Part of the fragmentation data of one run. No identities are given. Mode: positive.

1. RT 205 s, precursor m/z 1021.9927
pico 156.9568 intens. 30 | pico 175.0428 intens. 41 | pico 478.0602 intens. 31 | pico 661.8583 intens. 39 | pico 697.8340 intens. 30 | pico 779.6393 intens. 30 | pico 785.1341 intens. 32 | pico 788.9645 intens. 34 | pico 943.9969 intens. 100 | pico 944.9933 intens. 31

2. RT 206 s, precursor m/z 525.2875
pico 140.0768 intens. 8 | pico 142.0435 intens. 7 | pico 260.9048 intens. 9 | pico 288.9469 intens. 13 | pico 300.8820 intens. 8 | pico 331.1386 intens. 7 | pico 385.7298 intens. 8 | pico 393.1690 intens. 7 | pico 414.8662 intens. 7 | pico 525.2911 intens. 100

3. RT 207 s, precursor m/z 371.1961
pico 138.0930 intens. 40 | pico 155.0748 intens. 38 | pico 165.0791 intens. 39 | pico 180.1035 intens. 100 | pico 181.1077 intens. 36 | pico 194.0597 intens. 44 | pico 203.0746 intens. 38 | pico 208.0815 intens. 54 | pico 233.0765 intens. 52 | pico 239.0856 intens. 39

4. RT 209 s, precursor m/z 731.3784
pico 311.1494 intens. 8 | pico 312.3336 intens. 8 | pico 345.1335 intens. 9 | pico 354.0872 intens. 8 | pico 354.3494 intens. 9 | pico 373.9572 intens. 9 | pico 377.1851 intens. 100 | pico 378.1852 intens. 32 | pico 379.1949 intens. 14 | pico 393.9192 intens. 9

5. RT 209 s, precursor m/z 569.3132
pico 215.0847 intens. 11 | pico 273.8537 intens. 12 | pico 326.0121 intens. 11 | pico 345.1593 intens. 10 | pico 364.8302 intens. 13 | pico 366.7830 intens. 11 | pico 423.0875 intens. 12 | pico 487.8537 intens. 11 | pico 550.4060 intens. 10 | pico 569.3167 intens. 100

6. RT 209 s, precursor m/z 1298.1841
pico 251.2704 intens. 20 | pico 377.1805 intens. 100 | pico 378.1811 intens. 36 | pico 379.2023 intens. 19 | pico 414.8785 intens. 21 | pico 581.9918 intens. 24 | pico 835.2715 intens. 21 | pico 836.7044 intens. 19 | pico 882.1122 intens. 28 | pico 1069.5481 intens. 22

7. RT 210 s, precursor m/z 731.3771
pico 133.9847 intens. 20 | pico 150.0602 intens. 19 | pico 301.1416 intens. 19 | pico 346.1531 intens. 18 | pico 346.1776 intens. 23 | pico 376.3867 intens. 19 | pico 377.1851 intens. 100 | pico 378.2015 intens. 48 | pico 561.8311 intens. 20 | pico 563.2662 intens. 21

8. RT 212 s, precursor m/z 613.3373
pico 113.0576 intens. 15 | pico 134.9172 intens. 10 | pico 157.0570 intens. 12 | pico 243.1164 intens. 11 | pico 337.1061 intens. 9 | pico 372.1630 intens. 11 | pico 406.8995 intens. 9 | pico 534.8162 intens. 10 | pico 611.2921 intens. 14 | pico 613.3442 intens. 100

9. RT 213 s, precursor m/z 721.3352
pico 298.9078 intens. 31 | pico 326.9623 intens. 28 | pico 330.8788 intens. 38 | pico 372.1169 intens. 35 | pico 372.1655 intens. 100 | pico 373.1670 intens. 30 | pico 393.0556 intens. 30 | pico 403.8899 intens. 40 | pico 467.7175 intens. 26 | pico 521.8511 intens. 33

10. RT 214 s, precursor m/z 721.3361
pico 218.1458 intens. 12 | pico 232.9305 intens. 13 | pico 320.9075 intens. 14 | pico 360.7737 intens. 13 | pico 372.1641 intens. 100 | pico 373.1599 intens. 39 | pico 374.1597 intens. 12 | pico 385.1906 intens. 13 | pico 476.1866 intens. 13 | pico 595.7274 intens. 12

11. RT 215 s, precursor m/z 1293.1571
pico 150.9804 intens. 17 | pico 175.0417 intens. 17 | pico 218.1429 intens. 18 | pico 279.1190 intens. 16 | pico 372.1662 intens. 100 | pico 373.1726 intens. 32 | pico 374.1612 intens. 18 | pico 375.1474 intens. 16 | pico 441.2548 intens. 17 | pico 893.9504 intens. 18

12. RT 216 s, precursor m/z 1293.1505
pico 318.6578 intens. 17 | pico 372.1647 intens. 100 | pico 372.7993 intens. 14 | pico 373.1583 intens. 17 | pico 374.1801 intens. 15 | pico 396.9783 intens. 14 | pico 413.1928 intens. 15 | pico 464.0814 intens. 17 | pico 785.7027 intens. 13 | pico 1086.8656 intens. 19

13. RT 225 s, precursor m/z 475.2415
pico 215.1134 intens. 17 | pico 218.9987 intens. 17 | pico 223.0911 intens. 18 | pico 263.1110 intens. 17 | pico 271.1003 intens. 100 | pico 272.0989 intens. 29 | pico 309.2942 intens. 16 | pico 345.1400 intens. 16 | pico 356.1385 intens. 29 | pico 357.1538 intens. 17

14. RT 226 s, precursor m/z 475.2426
pico 99.0033 intens. 39 | pico 155.9632 intens. 35 | pico 253.0904 intens. 37 | pico 271.0949 intens. 100 | pico 311.8126 intens. 38 | pico 313.1057 intens. 51 | pico 328.2829 intens. 33 | pico 340.0562 intens. 40 | pico 472.2632 intens. 60 | pico 472.7477 intens. 35

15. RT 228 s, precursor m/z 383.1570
pico 138.0325 intens. 39 | pico 191.0329 intens. 40 | pico 220.1140 intens. 45 | pico 239.1104 intens. 42 | pico 251.1158 intens. 38 | pico 266.1375 intens. 100 | pico 270.9203 intens. 40 | pico 296.1639 intens. 41 | pico 298.9449 intens. 42 | pico 303.1182 intens. 38

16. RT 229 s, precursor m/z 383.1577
pico 102.0488 intens. 63 | pico 130.0672 intens. 55 | pico 196.0337 intens. 58 | pico 217.8083 intens. 54 | pico 223.1260 intens. 61 | pico 236.1083 intens. 56 | pico 248.1135 intens. 100 | pico 265.1328 intens. 100 | pico 266.1429 intens. 82 | pico 275.8735 intens. 57

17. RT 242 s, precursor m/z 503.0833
pico 102.0667 intens. 32 | pico 120.0442 intens. 34 | pico 190.0497 intens. 32 | pico 192.0603 intens. 25 | pico 210.9019 intens. 25 | pico 250.9864 intens. 32 | pico 268.0331 intens. 35 | pico 294.0638 intens. 100 | pico 393.1413 intens. 27 | pico 420.7122 intens. 28

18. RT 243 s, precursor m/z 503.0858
pico 139.0376 intens. 52 | pico 144.0121 intens. 38 | pico 152.0045 intens. 48 | pico 162.0508 intens. 100 | pico 167.0561 intens. 44 | pico 190.0522 intens. 73 | pico 211.0183 intens. 100 | pico 282.0430 intens. 36 | pico 310.2829 intens. 37 | pico 348.3766 intens. 46

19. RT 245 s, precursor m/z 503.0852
pico 116.0310 intens. 29 | pico 122.8606 intens. 33 | pico 132.0540 intens. 40 | pico 134.0629 intens. 28 | pico 154.0432 intens. 27 | pico 162.0528 intens. 100 | pico 190.0494 intens. 32 | pico 211.0161 intens. 49 | pico 295.0519 intens. 29 | pico 414.1695 intens. 27

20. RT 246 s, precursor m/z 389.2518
pico 114.0562 intens. 27 | pico 162.8510 intens. 42 | pico 165.0657 intens. 32 | pico 187.0785 intens. 46 | pico 235.0651 intens. 41 | pico 251.1189 intens. 29 | pico 282.8858 intens. 41 | pico 295.8934 intens. 46 | pico 318.8678 intens. 32 | pico 389.2501 intens. 100

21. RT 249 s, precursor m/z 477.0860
pico 162.0565 intens. 100 | pico 163.0542 intens. 62 | pico 191.0531 intens. 33 | pico 210.0096 intens. 35 | pico 211.0104 intens. 49 | pico 223.0114 intens. 54 | pico 294.0515 intens. 52 | pico 320.0273 intens. 44 | pico 349.9680 intens. 38 | pico 375.0466 intens. 33

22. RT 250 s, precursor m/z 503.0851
pico 162.0542 intens. 100 | pico 190.0443 intens. 28 | pico 191.0564 intens. 26 | pico 211.0205 intens. 28 | pico 218.0488 intens. 26 | pico 223.0139 intens. 34 | pico 268.0348 intens. 29 | pico 294.0531 intens. 46 | pico 295.0580 intens. 34 | pico 296.0510 intens. 28

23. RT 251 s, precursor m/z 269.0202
pico 96.9644 intens. 47 | pico 104.0651 intens. 36 | pico 119.0518 intens. 43 | pico 132.0600 intens. 73 | pico 155.0303 intens. 36 | pico 157.0266 intens. 41 | pico 175.0428 intens. 41 | pico 182.0119 intens. 100 | pico 184.0135 intens. 84 | pico 211.0189 intens. 55

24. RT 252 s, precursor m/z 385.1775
pico 152.0657 intens. 58 | pico 167.0997 intens. 50 | pico 180.0793 intens. 51 | pico 182.0948 intens. 50 | pico 197.0657 intens. 50 | pico 220.1021 intens. 46 | pico 236.0700 intens. 47 | pico 237.0190 intens. 47 | pico 248.1069 intens. 75 | pico 294.1101 intens. 100

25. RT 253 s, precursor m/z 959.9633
pico 197.0711 intens. 100 | pico 382.0328 intens. 56 | pico 481.0065 intens. 37 | pico 493.0876 intens. 100 | pico 494.1001 intens. 44 | pico 560.9156 intens. 35 | pico 643.7703 intens. 52 | pico 656.6865 intens. 40 | pico 755.0888 intens. 35 | pico 848.0551 intens. 52

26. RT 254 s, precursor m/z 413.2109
pico 139.8883 intens. 31 | pico 163.9858 intens. 37 | pico 241.0840 intens. 100 | pico 242.0833 intens. 30 | pico 253.0908 intens. 31 | pico 254.9751 intens. 31 | pico 279.0457 intens. 42 | pico 283.8908 intens. 31 | pico 326.1345 intens. 32 | pico 359.2471 intens. 31

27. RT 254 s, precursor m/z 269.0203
pico 120.0660 intens. 42 | pico 137.9670 intens. 39 | pico 148.0514 intens. 37 | pico 158.0684 intens. 38 | pico 175.0367 intens. 36 | pico 182.0114 intens. 100 | pico 183.0199 intens. 50 | pico 184.0056 intens. 75 | pico 211.0140 intens. 61 | pico 245.9631 intens. 35

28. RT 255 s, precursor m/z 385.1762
pico 178.0910 intens. 75 | pico 180.0829 intens. 89 | pico 182.1109 intens. 69 | pico 185.0629 intens. 62 | pico 191.9996 intens. 54 | pico 194.0794 intens. 72 | pico 199.0893 intens. 86 | pico 220.1124 intens. 82 | pico 222.0878 intens. 72 | pico 248.1104 intens. 100

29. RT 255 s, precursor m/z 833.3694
pico 125.0298 intens. 21 | pico 357.8534 intens. 24 | pico 408.1638 intens. 31 | pico 424.0130 intens. 23 | pico 431.8646 intens. 22 | pico 449.2029 intens. 100 | pico 450.2084 intens. 71 | pico 451.2183 intens. 24 | pico 596.8546 intens. 22 | pico 611.1818 intens. 22

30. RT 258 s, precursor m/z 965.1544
pico 197.0691 intens. 18 | pico 251.7975 intens. 11 | pico 291.0059 intens. 27 | pico 449.1997 intens. 16 | pico 493.0835 intens. 100 | pico 494.0829 intens. 25 | pico 495.0786 intens. 52 | pico 496.0835 intens. 20 | pico 512.9853 intens. 8 | pico 515.0494 intens. 8

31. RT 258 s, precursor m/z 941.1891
pico 146.0597 intens. 90 | pico 158.0602 intens. 28 | pico 204.0652 intens. 41 | pico 216.0892 intens. 15 | pico 425.0927 intens. 100 | pico 426.0949 intens. 19 | pico 427.0839 intens. 39 | pico 453.0902 intens. 22 | pico 471.0974 intens. 57 | pico 473.0998 intens. 28

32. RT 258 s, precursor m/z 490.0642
pico 146.0598 intens. 100 | pico 174.0750 intens. 96 | pico 186.0494 intens. 96 | pico 197.0704 intens. 71 | pico 199.0834 intens. 58 | pico 231.0458 intens. 55 | pico 237.0375 intens. 39 | pico 281.1044 intens. 38 | pico 291.0018 intens. 69 | pico 425.0910 intens. 45

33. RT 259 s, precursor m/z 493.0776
pico 134.0604 intens. 32 | pico 146.0614 intens. 100 | pico 158.0618 intens. 37 | pico 174.0871 intens. 40 | pico 186.0534 intens. 60 | pico 196.0722 intens. 34 | pico 197.0680 intens. 33 | pico 204.0358 intens. 35 | pico 291.0056 intens. 35 | pico 292.9935 intens. 35

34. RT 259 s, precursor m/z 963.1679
pico 184.1632 intens. 19 | pico 290.9947 intens. 27 | pico 449.2000 intens. 19 | pico 493.0774 intens. 100 | pico 494.0909 intens. 20 | pico 495.0708 intens. 40 | pico 701.2606 intens. 18 | pico 736.9858 intens. 19 | pico 764.8548 intens. 20 | pico 824.1885 intens. 28

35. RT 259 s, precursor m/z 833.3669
pico 158.9579 intens. 16 | pico 213.0402 intens. 17 | pico 257.9776 intens. 17 | pico 269.8531 intens. 21 | pico 337.1011 intens. 20 | pico 411.2132 intens. 17 | pico 449.2043 intens. 100 | pico 450.1980 intens. 54 | pico 465.1582 intens. 16 | pico 621.8063 intens. 17

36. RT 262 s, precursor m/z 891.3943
pico 113.9860 intens. 14 | pico 221.0537 intens. 16 | pico 283.0027 intens. 14 | pico 393.2277 intens. 15 | pico 398.6614 intens. 15 | pico 449.2111 intens. 17 | pico 465.1770 intens. 100 | pico 466.1805 intens. 37 | pico 617.9855 intens. 14 | pico 809.2322 intens. 27

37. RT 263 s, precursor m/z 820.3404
pico 150.9266 intens. 7 | pico 319.0976 intens. 19 | pico 416.1057 intens. 8 | pico 422.9440 intens. 7 | pico 447.6704 intens. 7 | pico 449.2043 intens. 100 | pico 450.2065 intens. 29 | pico 451.2088 intens. 8 | pico 693.0316 intens. 8 | pico 809.2469 intens. 8

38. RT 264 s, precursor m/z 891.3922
pico 281.0842 intens. 23 | pico 449.2046 intens. 18 | pico 465.1796 intens. 100 | pico 466.1860 intens. 23 | pico 467.1997 intens. 28 | pico 501.1042 intens. 20 | pico 531.8865 intens. 18 | pico 654.0829 intens. 18 | pico 667.9810 intens. 18 | pico 672.2574 intens. 18

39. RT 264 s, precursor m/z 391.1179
pico 100.0757 intens. 44 | pico 128.0718 intens. 40 | pico 196.0297 intens. 72 | pico 201.0945 intens. 41 | pico 217.0842 intens. 39 | pico 229.0880 intens. 100 | pico 266.0836 intens. 44 | pico 298.1415 intens. 73 | pico 311.0474 intens. 41 | pico 372.1536 intens. 66

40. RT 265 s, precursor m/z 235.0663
pico 113.0127 intens. 46 | pico 137.0287 intens. 39 | pico 146.0300 intens. 41 | pico 155.0382 intens. 79 | pico 163.0338 intens. 43 | pico 164.0404 intens. 100 | pico 174.0659 intens. 39 | pico 187.0429 intens. 34 | pico 191.1290 intens. 41 | pico 219.8716 intens. 38

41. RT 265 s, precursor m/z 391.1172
pico 201.0922 intens. 60 | pico 214.0378 intens. 50 | pico 215.0407 intens. 34 | pico 217.0886 intens. 54 | pico 229.0845 intens. 100 | pico 298.1407 intens. 76 | pico 323.0500 intens. 38 | pico 340.1116 intens. 36 | pico 373.1356 intens. 48 | pico 380.0915 intens. 41

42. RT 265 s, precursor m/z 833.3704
pico 185.1802 intens. 14 | pico 287.2372 intens. 12 | pico 319.0984 intens. 14 | pico 363.1342 intens. 13 | pico 407.1635 intens. 15 | pico 449.2065 intens. 100 | pico 450.2071 intens. 27 | pico 451.2144 intens. 30 | pico 459.0527 intens. 14 | pico 552.0128 intens. 12

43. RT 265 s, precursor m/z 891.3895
pico 362.1347 intens. 43 | pico 362.1425 intens. 24 | pico 415.9489 intens. 22 | pico 417.1070 intens. 23 | pico 465.1788 intens. 100 | pico 466.1860 intens. 32 | pico 470.2674 intens. 24 | pico 803.1958 intens. 32 | pico 809.2162 intens. 29 | pico 844.7192 intens. 24

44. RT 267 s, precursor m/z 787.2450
pico 158.0171 intens. 16 | pico 160.0295 intens. 20 | pico 169.1124 intens. 15 | pico 345.9877 intens. 17 | pico 394.1305 intens. 41 | pico 407.1669 intens. 19 | pico 415.7541 intens. 17 | pico 416.1120 intens. 100 | pico 417.1129 intens. 29 | pico 449.1988 intens. 22

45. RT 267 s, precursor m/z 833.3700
pico 319.0929 intens. 38 | pico 394.1558 intens. 28 | pico 407.1635 intens. 34 | pico 416.1076 intens. 66 | pico 417.1257 intens. 51 | pico 449.1616 intens. 22 | pico 449.2067 intens. 100 | pico 450.2136 intens. 58 | pico 451.2177 intens. 25 | pico 504.0130 intens. 25

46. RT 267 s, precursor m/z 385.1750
pico 98.0571 intens. 64 | pico 140.1120 intens. 63 | pico 166.0849 intens. 77 | pico 171.0905 intens. 62 | pico 184.0768 intens. 75 | pico 222.0681 intens. 77 | pico 225.0666 intens. 83 | pico 280.1098 intens. 100 | pico 311.1356 intens. 64 | pico 353.1499 intens. 88

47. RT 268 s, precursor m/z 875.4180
pico 261.2165 intens. 24 | pico 373.1644 intens. 23 | pico 416.1083 intens. 42 | pico 417.1093 intens. 33 | pico 449.2029 intens. 100 | pico 450.2125 intens. 45 | pico 457.0720 intens. 27 | pico 606.0995 intens. 24 | pico 740.4481 intens. 24 | pico 832.1501 intens. 22

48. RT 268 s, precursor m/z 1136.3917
pico 375.1510 intens. 46 | pico 394.1335 intens. 100 | pico 395.1305 intens. 41 | pico 416.1187 intens. 42 | pico 566.7798 intens. 39 | pico 695.8110 intens. 38 | pico 697.1346 intens. 38 | pico 887.3328 intens. 39 | pico 978.7974 intens. 39 | pico 1005.1563 intens. 41

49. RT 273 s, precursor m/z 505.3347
pico 169.1309 intens. 6 | pico 211.0784 intens. 6 | pico 235.8808 intens. 6 | pico 268.8801 intens. 7 | pico 281.8326 intens. 8 | pico 294.0717 intens. 7 | pico 445.2738 intens. 7 | pico 484.7291 intens. 6 | pico 497.9287 intens. 6 | pico 505.3361 intens. 100

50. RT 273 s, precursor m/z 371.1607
pico 130.0672 intens. 100 | pico 154.0654 intens. 55 | pico 197.0912 intens. 55 | pico 201.0952 intens. 60 | pico 210.0791 intens. 54 | pico 229.0892 intens. 80 | pico 235.0958 intens. 62 | pico 294.1133 intens. 93 | pico 321.1253 intens. 55 | pico 343.1786 intens. 52

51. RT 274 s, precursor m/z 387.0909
pico 105.0325 intens. 6 | pico 106.0358 intens. 6 | pico 133.0287 intens. 100 | pico 134.0300 intens. 15 | pico 152.0561 intens. 6 | pico 180.1023 intens. 8 | pico 193.0935 intens. 7 | pico 258.0511 intens. 7 | pico 266.1099 intens. 8 | pico 373.0536 intens. 7

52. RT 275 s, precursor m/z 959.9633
pico 391.2140 intens. 63 | pico 406.2483 intens. 49 | pico 407.0710 intens. 100 | pico 409.0839 intens. 73 | pico 415.7627 intens. 47 | pico 440.0266 intens. 44 | pico 552.9913 intens. 47 | pico 717.7222 intens. 43 | pico 796.6144 intens. 40 | pico 884.8868 intens. 41

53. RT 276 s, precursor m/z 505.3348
pico 207.1352 intens. 5 | pico 243.8797 intens. 4 | pico 267.0683 intens. 4 | pico 277.1373 intens. 4 | pico 391.9228 intens. 5 | pico 399.7195 intens. 4 | pico 445.0591 intens. 7 | pico 450.1965 intens. 5 | pico 482.8548 intens. 6 | pico 505.3353 intens. 100

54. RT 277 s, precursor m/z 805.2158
pico 221.9574 intens. 53 | pico 258.0321 intens. 50 | pico 395.9878 intens. 47 | pico 407.0761 intens. 77 | pico 408.0803 intens. 79 | pico 421.1531 intens. 48 | pico 423.0479 intens. 100 | pico 424.0578 intens. 60 | pico 425.0458 intens. 53 | pico 449.2093 intens. 47

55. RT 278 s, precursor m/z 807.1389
pico 168.0813 intens. 24 | pico 269.1146 intens. 25 | pico 356.9087 intens. 25 | pico 376.3816 intens. 29 | pico 407.0760 intens. 38 | pico 409.0779 intens. 47 | pico 423.0488 intens. 100 | pico 424.0498 intens. 47 | pico 425.0521 intens. 52 | pico 508.1815 intens. 29

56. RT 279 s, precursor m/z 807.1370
pico 204.0930 intens. 25 | pico 210.0473 intens. 22 | pico 315.0623 intens. 26 | pico 407.0729 intens. 22 | pico 408.0785 intens. 27 | pico 423.0535 intens. 100 | pico 423.1475 intens. 21 | pico 424.0571 intens. 76 | pico 425.0472 intens. 35 | pico 534.9669 intens. 22

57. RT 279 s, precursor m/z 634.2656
pico 180.0969 intens. 84 | pico 220.9328 intens. 54 | pico 250.1747 intens. 71 | pico 322.8252 intens. 52 | pico 340.8210 intens. 64 | pico 343.2726 intens. 49 | pico 367.0806 intens. 48 | pico 407.0722 intens. 100 | pico 409.0750 intens. 75 | pico 456.0308 intens. 56

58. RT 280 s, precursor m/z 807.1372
pico 275.0872 intens. 30 | pico 290.9604 intens. 26 | pico 359.1730 intens. 27 | pico 407.0888 intens. 27 | pico 410.0647 intens. 25 | pico 420.3046 intens. 34 | pico 423.0542 intens. 100 | pico 425.0569 intens. 60 | pico 427.0520 intens. 39 | pico 561.8496 intens. 32

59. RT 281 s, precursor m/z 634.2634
pico 124.0837 intens. 40 | pico 156.9471 intens. 38 | pico 161.0377 intens. 45 | pico 250.1750 intens. 100 | pico 300.9342 intens. 34 | pico 356.9848 intens. 43 | pico 404.4375 intens. 42 | pico 407.0814 intens. 86 | pico 409.0723 intens. 53 | pico 410.0606 intens. 35

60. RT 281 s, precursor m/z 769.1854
pico 105.0340 intens. 33 | pico 133.0287 intens. 100 | pico 137.0593 intens. 34 | pico 256.0468 intens. 34 | pico 299.0107 intens. 36 | pico 407.0802 intens. 69 | pico 479.0189 intens. 34 | pico 517.8615 intens. 36 | pico 544.9941 intens. 31 | pico 593.6945 intens. 35

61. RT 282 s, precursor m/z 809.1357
pico 262.9437 intens. 19 | pico 367.1184 intens. 23 | pico 407.0775 intens. 42 | pico 409.0872 intens. 36 | pico 423.0527 intens. 100 | pico 424.0503 intens. 23 | pico 425.0531 intens. 55 | pico 427.2257 intens. 25 | pico 627.9662 intens. 19 | pico 643.0080 intens. 24

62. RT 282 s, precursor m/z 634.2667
pico 249.1514 intens. 17 | pico 250.1770 intens. 39 | pico 251.1788 intens. 31 | pico 256.0601 intens. 21 | pico 353.0242 intens. 22 | pico 407.0747 intens. 100 | pico 408.0795 intens. 29 | pico 409.0755 intens. 38 | pico 410.0842 intens. 24 | pico 425.0506 intens. 25

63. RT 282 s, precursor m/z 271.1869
pico 105.0335 intens. 46 | pico 121.9937 intens. 28 | pico 122.1182 intens. 33 | pico 133.0289 intens. 100 | pico 134.0321 intens. 33 | pico 140.8292 intens. 31 | pico 198.0057 intens. 29 | pico 198.0309 intens. 33 | pico 205.9881 intens. 35 | pico 234.0347 intens. 31

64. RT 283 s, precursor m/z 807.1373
pico 173.0356 intens. 17 | pico 320.9288 intens. 15 | pico 400.2090 intens. 20 | pico 407.0747 intens. 27 | pico 409.0811 intens. 14 | pico 423.0489 intens. 100 | pico 424.0554 intens. 70 | pico 425.0515 intens. 46 | pico 426.0544 intens. 22 | pico 492.8027 intens. 15

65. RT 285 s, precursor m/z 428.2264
pico 97.0644 intens. 32 | pico 131.1247 intens. 25 | pico 133.0255 intens. 22 | pico 144.0861 intens. 26 | pico 193.0803 intens. 24 | pico 228.1073 intens. 22 | pico 255.1016 intens. 100 | pico 257.1090 intens. 22 | pico 340.1560 intens. 42 | pico 341.1607 intens. 31

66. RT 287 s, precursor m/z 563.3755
pico 134.0859 intens. 10 | pico 360.9856 intens. 10 | pico 395.0596 intens. 14 | pico 396.0673 intens. 12 | pico 398.0662 intens. 10 | pico 405.0177 intens. 10 | pico 411.0645 intens. 10 | pico 425.0222 intens. 10 | pico 561.3492 intens. 9 | pico 563.3808 intens. 100

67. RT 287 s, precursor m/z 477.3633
pico 194.0072 intens. 15 | pico 214.0456 intens. 20 | pico 235.0377 intens. 15 | pico 250.1787 intens. 100 | pico 259.0211 intens. 15 | pico 286.0714 intens. 15 | pico 297.9101 intens. 16 | pico 330.9505 intens. 20 | pico 374.9048 intens. 20 | pico 382.0253 intens. 20

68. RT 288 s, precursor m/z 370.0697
pico 146.0238 intens. 100 | pico 147.0275 intens. 28 | pico 176.0016 intens. 31 | pico 194.0109 intens. 32 | pico 213.0274 intens. 27 | pico 214.0493 intens. 81 | pico 215.0578 intens. 37 | pico 219.0033 intens. 22 | pico 333.0829 intens. 24 | pico 353.0744 intens. 26

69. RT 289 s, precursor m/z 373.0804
pico 145.9052 intens. 24 | pico 146.0235 intens. 100 | pico 176.0042 intens. 27 | pico 214.0519 intens. 42 | pico 215.0526 intens. 35 | pico 217.0772 intens. 24 | pico 251.0168 intens. 27 | pico 253.0846 intens. 22 | pico 287.0368 intens. 33 | pico 336.0682 intens. 59

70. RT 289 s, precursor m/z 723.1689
pico 214.0512 intens. 14 | pico 236.0323 intens. 5 | pico 291.0824 intens. 5 | pico 329.0233 intens. 5 | pico 373.0814 intens. 100 | pico 374.0846 intens. 21 | pico 375.0894 intens. 4 | pico 425.0714 intens. 6 | pico 446.9677 intens. 4 | pico 707.1400 intens. 5

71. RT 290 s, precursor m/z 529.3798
pico 119.9155 intens. 64 | pico 139.1125 intens. 51 | pico 140.1460 intens. 100 | pico 177.0990 intens. 53 | pico 199.0685 intens. 61 | pico 342.2709 intens. 82 | pico 395.0772 intens. 56 | pico 462.0343 intens. 55 | pico 482.3822 intens. 99 | pico 483.4103 intens. 74

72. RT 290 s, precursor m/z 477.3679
pico 153.0540 intens. 8 | pico 182.0196 intens. 9 | pico 243.7926 intens. 9 | pico 249.2519 intens. 7 | pico 250.1774 intens. 100 | pico 251.1763 intens. 12 | pico 252.0122 intens. 10 | pico 321.0321 intens. 7 | pico 395.0630 intens. 8 | pico 462.9246 intens. 8

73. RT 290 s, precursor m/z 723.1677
pico 112.9197 intens. 42 | pico 130.0670 intens. 41 | pico 180.0913 intens. 41 | pico 188.1006 intens. 54 | pico 250.1766 intens. 47 | pico 373.0756 intens. 77 | pico 374.0821 intens. 100 | pico 376.8145 intens. 40 | pico 391.9384 intens. 42 | pico 518.9935 intens. 48

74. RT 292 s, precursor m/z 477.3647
pico 159.8650 intens. 11 | pico 202.9030 intens. 15 | pico 249.8366 intens. 11 | pico 250.1770 intens. 100 | pico 251.1759 intens. 11 | pico 327.9155 intens. 11 | pico 391.0600 intens. 10 | pico 429.2997 intens. 10 | pico 475.2875 intens. 22 | pico 475.3266 intens. 10

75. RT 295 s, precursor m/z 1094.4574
pico 380.1478 intens. 100 | pico 381.1507 intens. 24 | pico 382.1535 intens. 3 | pico 398.1562 intens. 12 | pico 399.1579 intens. 2

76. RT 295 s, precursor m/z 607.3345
pico 153.9096 intens. 21 | pico 169.0995 intens. 19 | pico 245.7325 intens. 20 | pico 247.1009 intens. 20 | pico 250.1795 intens. 100 | pico 251.1788 intens. 31 | pico 253.1604 intens. 20 | pico 279.0523 intens. 21 | pico 547.7518 intens. 20 | pico 549.9901 intens. 20

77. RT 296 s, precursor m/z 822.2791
pico 107.9673 intens. 100 | pico 305.0761 intens. 22 | pico 336.0718 intens. 21 | pico 337.0614 intens. 20 | pico 380.1491 intens. 66 | pico 381.1514 intens. 26 | pico 382.1523 intens. 24 | pico 457.4343 intens. 22 | pico 465.1280 intens. 83 | pico 466.1360 intens. 39

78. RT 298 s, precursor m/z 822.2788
pico 107.9672 intens. 19 | pico 251.8162 intens. 14 | pico 288.9331 intens. 14 | pico 332.8900 intens. 14 | pico 346.0766 intens. 14 | pico 380.1423 intens. 100 | pico 381.1404 intens. 24 | pico 420.1384 intens. 14 | pico 465.1204 intens. 22 | pico 468.1378 intens. 14

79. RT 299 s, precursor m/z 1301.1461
pico 351.8023 intens. 32 | pico 380.1464 intens. 100 | pico 381.1488 intens. 75 | pico 398.1590 intens. 57 | pico 407.1551 intens. 27 | pico 503.1735 intens. 29 | pico 566.7894 intens. 31 | pico 841.7604 intens. 40 | pico 943.9709 intens. 50 | pico 944.0145 intens. 30

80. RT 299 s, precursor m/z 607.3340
pico 156.9468 intens. 26 | pico 208.9293 intens. 19 | pico 249.1765 intens. 21 | pico 250.1781 intens. 100 | pico 251.1892 intens. 22 | pico 252.1575 intens. 21 | pico 299.6781 intens. 24 | pico 377.9164 intens. 25 | pico 394.8122 intens. 19 | pico 532.2582 intens. 20

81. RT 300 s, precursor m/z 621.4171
pico 215.0904 intens. 11 | pico 228.9834 intens. 10 | pico 261.1118 intens. 9 | pico 265.1063 intens. 13 | pico 278.7432 intens. 10 | pico 314.3698 intens. 13 | pico 375.3169 intens. 11 | pico 413.3391 intens. 9 | pico 455.5543 intens. 15 | pico 621.4182 intens. 100

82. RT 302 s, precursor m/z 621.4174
pico 125.0919 intens. 3 | pico 169.0709 intens. 3 | pico 265.2138 intens. 4 | pico 273.1750 intens. 3 | pico 375.8332 intens. 3 | pico 413.4923 intens. 3 | pico 490.6835 intens. 3 | pico 549.9380 intens. 3 | pico 619.0394 intens. 3 | pico 621.4175 intens. 100

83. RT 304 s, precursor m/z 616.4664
pico 97.0604 intens. 86 | pico 111.0829 intens. 100 | pico 175.0363 intens. 82 | pico 273.1688 intens. 76 | pico 352.0673 intens. 76 | pico 360.8793 intens. 78 | pico 388.8277 intens. 80 | pico 481.1766 intens. 96 | pico 572.5659 intens. 86 | pico 613.8761 intens. 82

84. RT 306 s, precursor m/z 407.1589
pico 158.9703 intens. 18 | pico 165.0770 intens. 51 | pico 166.0822 intens. 23 | pico 180.1025 intens. 100 | pico 181.1021 intens. 33 | pico 183.1058 intens. 19 | pico 190.9610 intens. 19 | pico 202.0929 intens. 23 | pico 264.1000 intens. 29 | pico 289.0818 intens. 22

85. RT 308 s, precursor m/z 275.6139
pico 135.0230 intens. 25 | pico 163.0414 intens. 23 | pico 174.0298 intens. 26 | pico 198.0454 intens. 27 | pico 207.0524 intens. 40 | pico 216.0620 intens. 43 | pico 225.0607 intens. 33 | pico 240.0898 intens. 25 | pico 255.1026 intens. 100 | pico 264.1086 intens. 49

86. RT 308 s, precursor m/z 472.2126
pico 215.0756 intens. 6 | pico 216.0551 intens. 5 | pico 217.0625 intens. 5 | pico 297.1484 intens. 19 | pico 347.1243 intens. 6 | pico 379.1239 intens. 10 | pico 380.1333 intens. 7 | pico 383.1241 intens. 6 | pico 424.6694 intens. 7 | pico 472.2117 intens. 100

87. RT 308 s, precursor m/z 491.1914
pico 185.0962 intens. 49 | pico 204.0670 intens. 48 | pico 215.0756 intens. 100 | pico 273.1160 intens. 49 | pico 308.0880 intens. 54 | pico 317.1105 intens. 49 | pico 456.7272 intens. 47 | pico 465.7463 intens. 68 | pico 472.2245 intens. 48 | pico 474.2162 intens. 47

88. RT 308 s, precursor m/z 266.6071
pico 131.0242 intens. 24 | pico 157.0496 intens. 23 | pico 162.0543 intens. 23 | pico 184.0578 intens. 25 | pico 198.0475 intens. 40 | pico 207.0561 intens. 100 | pico 216.0561 intens. 50 | pico 255.0941 intens. 38 | pico 260.0724 intens. 23 | pico 264.1086 intens. 40

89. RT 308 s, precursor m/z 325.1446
pico 144.0883 intens. 59 | pico 204.0727 intens. 60 | pico 207.0519 intens. 58 | pico 215.0712 intens. 89 | pico 217.0797 intens. 58 | pico 221.0774 intens. 77 | pico 225.0637 intens. 58 | pico 246.0944 intens. 57 | pico 297.1469 intens. 100 | pico 299.1682 intens. 72

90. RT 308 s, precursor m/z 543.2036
pico 264.2133 intens. 13 | pico 325.1604 intens. 12 | pico 379.1442 intens. 12 | pico 435.2003 intens. 13 | pico 457.8167 intens. 13 | pico 472.1950 intens. 11 | pico 475.1182 intens. 11 | pico 475.2196 intens. 100 | pico 476.2267 intens. 46 | pico 509.1990 intens. 15

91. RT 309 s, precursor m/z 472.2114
pico 201.0558 intens. 11 | pico 203.0692 intens. 16 | pico 217.0614 intens. 13 | pico 264.1062 intens. 27 | pico 297.1504 intens. 28 | pico 379.1297 intens. 25 | pico 380.1382 intens. 20 | pico 424.1632 intens. 25 | pico 424.6697 intens. 20 | pico 472.2132 intens. 100

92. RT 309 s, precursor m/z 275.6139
pico 109.0160 intens. 41 | pico 159.0359 intens. 45 | pico 163.0442 intens. 39 | pico 177.0405 intens. 62 | pico 195.0594 intens. 64 | pico 201.0523 intens. 72 | pico 207.0543 intens. 47 | pico 216.0586 intens. 97 | pico 257.1028 intens. 40 | pico 264.1075 intens. 100

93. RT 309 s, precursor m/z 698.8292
pico 424.1630 intens. 12 | pico 472.1303 intens. 4 | pico 472.2131 intens. 100 | pico 472.7121 intens. 59 | pico 473.2095 intens. 17 | pico 473.7191 intens. 15 | pico 474.2125 intens. 8 | pico 475.1191 intens. 4 | pico 475.2214 intens. 9 | pico 475.7044 intens. 6

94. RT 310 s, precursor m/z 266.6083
pico 155.0452 intens. 34 | pico 176.0387 intens. 32 | pico 182.0654 intens. 33 | pico 182.8989 intens. 31 | pico 189.0434 intens. 44 | pico 207.0498 intens. 43 | pico 210.0733 intens. 32 | pico 216.0614 intens. 100 | pico 246.0984 intens. 48 | pico 264.1062 intens. 83

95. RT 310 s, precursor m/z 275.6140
pico 172.0424 intens. 57 | pico 184.0529 intens. 57 | pico 189.0411 intens. 64 | pico 202.0638 intens. 76 | pico 207.0519 intens. 57 | pico 216.0626 intens. 100 | pico 216.9425 intens. 58 | pico 246.1012 intens. 57 | pico 256.1099 intens. 61 | pico 264.0996 intens. 83

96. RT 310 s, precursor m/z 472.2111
pico 216.0570 intens. 30 | pico 229.0470 intens. 20 | pico 264.0490 intens. 20 | pico 264.1137 intens. 29 | pico 297.1482 intens. 24 | pico 353.0957 intens. 19 | pico 396.1547 intens. 21 | pico 410.1613 intens. 20 | pico 416.1569 intens. 20 | pico 472.2150 intens. 100

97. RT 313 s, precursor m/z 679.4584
pico 107.9627 intens. 11 | pico 184.8878 intens. 11 | pico 215.9728 intens. 12 | pico 300.1503 intens. 11 | pico 347.1141 intens. 13 | pico 455.2951 intens. 11 | pico 527.1368 intens. 12 | pico 621.9702 intens. 10 | pico 635.3541 intens. 13 | pico 679.4648 intens. 100

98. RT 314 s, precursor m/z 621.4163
pico 164.9224 intens. 41 | pico 259.9474 intens. 35 | pico 267.1527 intens. 32 | pico 327.9552 intens. 33 | pico 359.1232 intens. 36 | pico 411.9562 intens. 36 | pico 475.2051 intens. 34 | pico 573.1565 intens. 46 | pico 619.4084 intens. 100 | pico 621.4086 intens. 79

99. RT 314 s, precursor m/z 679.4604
pico 226.9490 intens. 4 | pico 331.2092 intens. 4 | pico 335.1237 intens. 4 | pico 396.8081 intens. 4 | pico 429.2877 intens. 4 | pico 460.2650 intens. 4 | pico 460.7263 intens. 4 | pico 604.7385 intens. 5 | pico 658.4679 intens. 4 | pico 679.4592 intens. 100

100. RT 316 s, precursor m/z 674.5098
pico 175.1310 intens. 94 | pico 403.3004 intens. 86 | pico 455.7918 intens. 88 | pico 475.8255 intens. 80 | pico 519.2605 intens. 80 | pico 532.0602 intens. 80 | pico 538.8119 intens. 92 | pico 569.3077 intens. 96 | pico 607.7760 intens. 92 | pico 653.7003 intens. 100

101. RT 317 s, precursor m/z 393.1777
pico 122.0964 intens. 45 | pico 149.0154 intens. 14 | pico 166.0847 intens. 16 | pico 169.8274 intens. 17 | pico 182.1167 intens. 100 | pico 183.1141 intens. 27 | pico 204.0985 intens. 26 | pico 288.0302 intens. 18 | pico 375.1731 intens. 36 | pico 391.1659 intens. 15

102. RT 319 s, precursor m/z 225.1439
pico 114.9571 intens. 42 | pico 183.0898 intens. 22 | pico 193.1707 intens. 62 | pico 197.1117 intens. 100 | pico 212.0769 intens. 36

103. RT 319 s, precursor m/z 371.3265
pico 102.9837 intens. 16 | pico 115.1043 intens. 18 | pico 158.0608 intens. 17 | pico 171.1686 intens. 20 | pico 182.1196 intens. 16 | pico 184.9799 intens. 21 | pico 218.0986 intens. 18 | pico 268.2676 intens. 100 | pico 291.1534 intens. 19 | pico 321.1627 intens. 24

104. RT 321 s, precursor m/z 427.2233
pico 133.0666 intens. 46 | pico 151.9601 intens. 27 | pico 201.1659 intens. 42 | pico 228.1106 intens. 36 | pico 230.8936 intens. 23 | pico 241.1302 intens. 23 | pico 255.0970 intens. 100 | pico 256.0968 intens. 36 | pico 332.2401 intens. 38 | pico 332.8571 intens. 22

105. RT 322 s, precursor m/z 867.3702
pico 135.0139 intens. 3 | pico 437.1820 intens. 4 | pico 442.3633 intens. 3 | pico 453.1681 intens. 100 | pico 453.4287 intens. 3 | pico 453.9678 intens. 4 | pico 454.1703 intens. 31 | pico 455.1703 intens. 18 | pico 498.7946 intens. 4 | pico 638.7856 intens. 3

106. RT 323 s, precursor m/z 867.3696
pico 336.7802 intens. 2 | pico 413.6837 intens. 2 | pico 427.7883 intens. 2 | pico 441.4601 intens. 2 | pico 453.1680 intens. 100 | pico 454.1735 intens. 25 | pico 455.1729 intens. 13 | pico 456.1710 intens. 7 | pico 456.9366 intens. 3 | pico 457.1720 intens. 2

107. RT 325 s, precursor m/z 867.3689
pico 221.0184 intens. 6 | pico 315.0513 intens. 6 | pico 368.0417 intens. 7 | pico 391.0405 intens. 6 | pico 437.1883 intens. 6 | pico 451.6502 intens. 6 | pico 453.1660 intens. 100 | pico 453.3353 intens. 8 | pico 454.1728 intens. 45 | pico 455.1723 intens. 19

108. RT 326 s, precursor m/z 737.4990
pico 115.0359 intens. 14 | pico 218.0250 intens. 17 | pico 322.0240 intens. 15 | pico 348.0007 intens. 15 | pico 366.8624 intens. 14 | pico 367.1751 intens. 19 | pico 515.0240 intens. 17 | pico 606.0305 intens. 16 | pico 618.3762 intens. 15 | pico 737.5046 intens. 100

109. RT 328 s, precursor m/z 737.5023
pico 144.0883 intens. 6 | pico 229.0615 intens. 6 | pico 279.0055 intens. 6 | pico 490.0755 intens. 7 | pico 504.0508 intens. 10 | pico 505.0410 intens. 6 | pico 506.0523 intens. 10 | pico 514.5404 intens. 6 | pico 626.3505 intens. 7 | pico 737.4998 intens. 100

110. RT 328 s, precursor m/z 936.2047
pico 156.0384 intens. 31 | pico 166.0419 intens. 60 | pico 168.0390 intens. 61 | pico 239.0698 intens. 100 | pico 240.0713 intens. 25 | pico 420.0986 intens. 58 | pico 421.1015 intens. 38 | pico 422.0976 intens. 88 | pico 423.0973 intens. 31 | pico 468.1023 intens. 30

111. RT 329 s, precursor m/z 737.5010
pico 112.9557 intens. 5 | pico 373.2878 intens. 4 | pico 381.0183 intens. 5 | pico 412.1870 intens. 5 | pico 487.3175 intens. 5 | pico 506.0443 intens. 4 | pico 513.0573 intens. 5 | pico 556.1973 intens. 5 | pico 651.2916 intens. 4 | pico 737.4983 intens. 100

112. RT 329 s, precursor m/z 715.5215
pico 117.0924 intens. 41 | pico 155.8020 intens. 39 | pico 168.0350 intens. 38 | pico 175.1313 intens. 41 | pico 240.0778 intens. 48 | pico 301.0271 intens. 44 | pico 510.0708 intens. 100 | pico 569.2517 intens. 47 | pico 596.0433 intens. 39 | pico 652.0334 intens. 43

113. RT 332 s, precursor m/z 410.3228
pico 101.0319 intens. 53 | pico 143.0849 intens. 49 | pico 155.0849 intens. 54 | pico 159.0887 intens. 50 | pico 169.0636 intens. 49 | pico 226.0641 intens. 98 | pico 227.0748 intens. 73 | pico 239.0653 intens. 100 | pico 262.1152 intens. 71 | pico 410.3243 intens. 66

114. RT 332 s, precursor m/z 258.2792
pico 160.1020 intens. 43 | pico 198.9284 intens. 36 | pico 209.0735 intens. 39 | pico 214.9827 intens. 29 | pico 216.9307 intens. 26 | pico 220.0610 intens. 10 | pico 227.0512 intens. 43 | pico 256.3009 intens. 100

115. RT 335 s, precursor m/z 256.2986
pico 145.0766 intens. 44 | pico 170.0920 intens. 54 | pico 172.0888 intens. 44 | pico 182.9038 intens. 38 | pico 186.0884 intens. 38 | pico 189.9501 intens. 36 | pico 198.9334 intens. 34 | pico 227.0655 intens. 43 | pico 256.3025 intens. 100

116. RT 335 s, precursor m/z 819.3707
pico 365.1411 intens. 35 | pico 391.2446 intens. 59 | pico 394.9144 intens. 34 | pico 437.1929 intens. 100 | pico 438.2039 intens. 37 | pico 537.2418 intens. 48 | pico 544.0679 intens. 37 | pico 563.0088 intens. 41 | pico 573.0795 intens. 40 | pico 677.3695 intens. 33

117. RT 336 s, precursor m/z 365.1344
pico 219.0961 intens. 29 | pico 227.0777 intens. 24 | pico 267.1428 intens. 38 | pico 280.8337 intens. 42 | pico 315.0405 intens. 33 | pico 320.1125 intens. 49 | pico 365.1322 intens. 100

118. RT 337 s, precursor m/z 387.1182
pico 191.1372 intens. 40 | pico 255.2292 intens. 42 | pico 269.2452 intens. 100 | pico 296.3074 intens. 41 | pico 304.1113 intens. 31 | pico 318.1321 intens. 28 | pico 326.8674 intens. 38 | pico 327.1230 intens. 51 | pico 355.1099 intens. 32 | pico 360.7279 intens. 68

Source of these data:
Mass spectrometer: maXis
Method: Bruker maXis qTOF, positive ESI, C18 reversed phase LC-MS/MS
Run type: standard
Material: natural product library compound MLS001159063
Study: NIH Natural Products Library
Accession: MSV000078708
